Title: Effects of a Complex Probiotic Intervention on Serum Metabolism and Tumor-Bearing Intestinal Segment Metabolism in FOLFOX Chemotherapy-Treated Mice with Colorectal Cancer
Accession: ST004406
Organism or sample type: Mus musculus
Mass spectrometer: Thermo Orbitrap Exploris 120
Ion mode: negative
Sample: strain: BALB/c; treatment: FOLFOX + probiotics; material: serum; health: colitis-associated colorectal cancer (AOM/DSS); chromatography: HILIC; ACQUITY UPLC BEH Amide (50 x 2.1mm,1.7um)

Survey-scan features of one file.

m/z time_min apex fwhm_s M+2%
127.943 1.41 7.8e4 4 -
1033.013 1.42 3.7e5 28 74
976.681 1.42 1.4e5 17 -
1066.759 1.42 1.2e5 17 -
1078.263 1.42 1.0e5 7 -
839.255 1.42 9.9e4 7 -
942.510 1.43 4.2e5 28 -
181.036 1.43 3.1e5 5 -
945.256 1.43 3.0e5 28 -
1012.259 1.43 2.4e5 27 -
890.506 1.43 1.8e5 13 -
1170.769 1.43 1.8e5 27 -
498.291 1.43 1.5e5 9 -
1081.009 1.43 1.4e5 13 -
1090.267 1.43 1.1e5 5 -
1118.268 1.43 9.4e4 5 -
1014.013 1.44 4.7e5 28 -
917.510 1.44 2.7e5 21 -
251.077 1.44 2.5e5 6 -
837.751 1.44 1.8e5 13 -
1064.264 1.44 1.6e5 25 -
460.318 1.44 1.4e5 9 -
902.759 1.44 1.3e5 13 -
799.339 1.44 1.1e5 7 -
809.534 1.46 4.1e5 13 -
897.539 1.46 1.9e5 12 -
1011.011 1.46 1.5e5 9 -
1146.264 1.46 1.5e5 18 -
1156.520 1.46 1.3e5 7 -
198.016 1.46 1.1e5 5 -
1054.342 1.46 1.0e5 7 -
170.022 1.46 8.5e4 6 -
1014.680 1.47 4.3e5 29 -
496.295 1.47 3.1e5 9 -
915.518 1.47 2.7e5 19 -
866.598 1.47 2.6e5 12 -
930.259 1.47 2.6e5 28 -
1104.515 1.47 2.3e5 12 -
932.005 1.47 1.3e5 11 -
1091.764 1.47 1.3e5 13 -
731.331 1.47 1.2e5 8 -
1080.258 1.47 9.1e4 7 -
200.032 1.47 7.7e4 5 -
931.258 1.48 2.9e5 28 -
932.256 1.48 2.9e5 20 -
1010.263 1.48 2.3e5 24 -
93.287 1.48 1.5e5 13 -
913.513 1.48 1.1e5 9 -
837.565 1.49 1.3e6 12 -
836.505 1.49 3.3e5 28 -
865.596 1.49 2.9e5 13 -
1079.512 1.49 2.5e5 28 -
1158.017 1.49 2.4e5 25 -
1173.764 1.49 1.9e5 26 -
1103.018 1.49 1.7e5 29 -
1065.262 1.49 1.7e5 25 -
900.558 1.49 1.4e5 12 -
836.751 1.49 1.1e5 9 -
1030.351 1.49 1.1e5 7 -
1048.684 1.50 2.5e5 30 -
791.608 1.50 2.2e5 6 -
729.500 1.50 1.8e5 25 -
1132.016 1.50 1.5e5 9 -
892.504 1.50 1.2e5 17 -
839.746 1.50 1.1e5 5 -
929.670 1.50 9.2e4 9 -
196.047 1.51 1.1e6 5 -
1105.014 1.51 3.1e5 25 -
946.752 1.51 2.5e5 26 -
1016.342 1.51 2.4e5 23 -
916.009 1.51 1.8e5 28 -
1144.267 1.51 1.6e5 23 -
1171.517 1.51 1.4e5 7 -
1090.766 1.51 1.4e5 20 -
1118.268 1.51 1.3e5 6 -
770.250 1.51 1.1e5 5 -
158.033 1.52 1.6e6 5 -
140.009 1.52 1.0e6 5 -
1050.681 1.52 5.4e5 30 -
311.221 1.52 4.3e5 8 -
944.258 1.52 2.9e5 28 -
1005.684 1.52 2.4e5 5 -
999.639 1.52 2.2e5 4 74
929.759 1.52 2.1e5 28 -
1023.512 1.52 2.0e5 6 -
871.628 1.52 1.9e5 11 -
220.031 1.52 1.8e5 4 -
1013.015 1.52 1.8e5 7 -
1066.262 1.52 1.4e5 9 -
948.999 1.52 1.3e5 16 -
617.270 1.52 1.2e5 5 -
836.339 1.52 1.1e5 4 -
1003.671 1.52 1.1e5 3 -
1092.017 1.52 1.1e5 4 -
1010.760 1.53 2.4e5 26 -
892.003 1.53 1.7e5 25 -
1049.683 1.53 1.1e5 13 -
813.566 1.54 2.6e5 11 -
1157.518 1.54 2.3e5 18 -
1050.515 1.54 2.3e5 15 -
1106.513 1.54 2.0e5 11 -
781.007 1.54 1.4e5 8 -
1118.761 1.54 1.3e5 6 -
1185.018 1.54 1.3e5 19 -
1025.509 1.54 1.2e5 6 -
861.657 1.54 1.0e5 8 -
945.506 1.55 7.8e5 26 -
94.183 1.55 4.2e5 5 -
93.511 1.55 4.1e5 11 -
1033.678 1.55 3.7e5 28 -
899.554 1.55 3.1e5 12 -
901.551 1.55 2.4e5 13 -
93.622 1.55 2.0e5 11 -
929.261 1.55 2.0e5 27 -
1159.017 1.55 1.8e5 27 -
1009.761 1.55 1.7e5 27 -
1078.262 1.55 1.6e5 5 -
164.057 1.55 1.6e5 5 -
979.675 1.55 1.5e5 28 -
920.003 1.55 1.4e5 9 -
678.327 1.55 1.4e5 5 -
970.511 1.55 1.4e5 7 -
865.641 1.55 1.3e5 9 -
200.032 1.55 1.2e5 3 -
551.326 1.55 9.5e4 3 -
1017.342 1.57 4.1e5 29 -
731.997 1.57 2.7e5 25 -
840.997 1.57 2.5e5 9 -
1171.268 1.57 2.2e5 25 -
784.500 1.57 2.2e5 11 -
1049.017 1.57 1.9e5 28 -
923.573 1.57 1.7e5 9 -
1080.510 1.57 1.6e5 28 -
837.257 1.57 1.1e5 5 -
919.559 1.57 1.1e5 7 -
873.652 1.57 1.1e5 5 -
661.326 1.57 1.0e5 7 -
917.009 1.58 2.2e5 27 -
470.279 1.58 1.6e5 8 -
137.024 1.58 1.2e5 8 -
305.053 1.59 7.4e5 6 -
94.183 1.59 4.3e5 5 -
947.004 1.59 4.2e5 28 -
837.505 1.59 4.1e5 28 -
978.012 1.59 3.3e5 9 -
307.050 1.59 2.4e5 5 -
891.505 1.59 2.2e5 25 -
1183.524 1.59 1.6e5 8 -
1169.771 1.59 1.5e5 13 -
838.747 1.59 1.4e5 21 -
1157.017 1.59 1.3e5 9 -
782.505 1.59 1.2e5 10 -
834.631 1.60 5.3e5 13 -
835.628 1.60 4.7e5 12 -
905.599 1.60 3.1e5 12 76
93.959 1.60 2.9e5 12 -
197.021 1.60 2.6e5 39 -
1107.011 1.60 2.5e5 28 -
919.006 1.60 2.5e5 27 -
94.294 1.60 2.1e5 13 -
1077.016 1.60 2.1e5 28 -
903.589 1.60 2.0e5 7 -
1145.765 1.60 1.9e5 23 -
675.665 1.60 1.2e5 5 -
94.405 1.60 1.0e5 5 -
1013.346 1.61 2.5e5 6 -
932.754 1.61 2.4e5 11 -
783.503 1.61 2.1e5 8 -
1186.017 1.61 1.8e5 21 -
795.638 1.61 1.5e5 7 -
1160.014 1.61 1.5e5 6 -
94.070 1.61 1.4e5 10 -
922.575 1.61 1.3e5 9 -
1049.513 1.61 1.2e5 6 -
947.337 1.61 1.0e5 4 -
920.503 1.61 9.6e4 4 -
1011.261 1.62 2.7e5 13 -
943.260 1.62 2.1e5 23 -
1012.759 1.62 2.1e5 25 -
904.256 1.62 1.9e5 27 -
1076.015 1.62 1.7e5 6 -
799.506 1.62 1.3e5 5 -
869.674 1.62 1.2e5 5 -
984.005 1.63 2.0e5 17 -
1054.340 1.63 1.1e5 9 -
730.000 1.64 2.9e5 28 -
1056.005 1.64 1.7e5 29 -
1091.765 1.64 1.3e5 3 -
1081.012 1.64 1.1e5 4 -
944.508 1.65 8.6e5 28 -
1144.269 1.65 1.8e5 3 -
1019.339 1.65 1.7e5 29 -
172.097 1.67 1.7e6 2 -
202.108 1.67 1.3e6 3 -
81.948 1.67 1.0e6 3 -
117.055 1.67 8.9e5 3 -
222.026 1.67 4.1e5 3 -
1018.008 1.67 4.1e5 25 -
931.757 1.67 3.7e5 25 -
1034.344 1.67 3.3e5 28 -
